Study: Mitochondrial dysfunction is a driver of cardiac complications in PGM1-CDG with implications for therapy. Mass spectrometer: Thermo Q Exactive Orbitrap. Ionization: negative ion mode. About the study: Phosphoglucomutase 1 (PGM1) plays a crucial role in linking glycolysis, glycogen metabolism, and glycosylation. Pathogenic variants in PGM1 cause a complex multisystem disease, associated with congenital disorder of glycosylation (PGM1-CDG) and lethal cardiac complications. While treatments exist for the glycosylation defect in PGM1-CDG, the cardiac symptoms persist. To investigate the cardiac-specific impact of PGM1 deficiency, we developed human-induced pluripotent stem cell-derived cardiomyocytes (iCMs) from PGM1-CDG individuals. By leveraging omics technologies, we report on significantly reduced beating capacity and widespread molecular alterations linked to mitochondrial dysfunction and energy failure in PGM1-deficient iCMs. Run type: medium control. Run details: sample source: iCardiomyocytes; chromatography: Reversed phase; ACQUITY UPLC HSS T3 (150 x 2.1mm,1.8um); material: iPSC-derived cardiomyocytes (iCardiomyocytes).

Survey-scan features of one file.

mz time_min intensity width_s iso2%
269.248 32.62 1.4e6 23 -
254.371 32.63 2.7e6 3 -
214.082 32.66 3.7e5 220 -
492.406 32.70 9.0e5 12 -
609.322 32.70 5.0e5 9 -
537.391 32.71 4.1e6 18 -
553.386 32.71 2.3e6 17 6
513.347 32.71 1.4e6 18 30
487.375 32.71 7.3e5 21 -
539.370 32.71 4.9e5 17 -
395.364 32.74 5.2e6 10 3
455.385 32.74 4.5e6 11 5
130.944 32.77 9.0e6 19 -
210.150 32.77 5.1e6 19 -
431.341 32.77 8.4e5 10 -
254.371 32.78 2.7e6 34 -
212.080 32.79 4.2e5 10 -
212.071 32.80 4.4e5 12 -
346.286 32.81 1.1e6 19 -
407.301 32.81 3.8e5 200 -
405.304 32.82 1.1e7 202 -
158.119 32.82 6.1e6 34 -
526.459 32.82 1.7e6 22 -
697.438 32.82 7.0e5 143 -
424.390 32.86 8.0e5 17 -
465.406 32.86 4.4e5 12 -
212.080 32.86 4.2e5 15 -
335.270 32.87 9.2e5 20 -
279.244 32.87 9.2e5 29 -
466.438 32.88 5.0e5 12 -
130.944 32.89 8.5e6 15 -
457.364 32.90 5.3e5 24 -
406.307 32.92 2.3e6 201 -
346.285 32.95 1.0e6 2 -
313.078 32.99 3.8e5 12 -
115.921 33.04 1.4e7 12 -
346.285 33.05 1.1e6 8 -
115.921 33.06 1.2e7 3 -
469.438 33.08 1.3e6 11 -
212.070 33.09 4.6e5 10 -
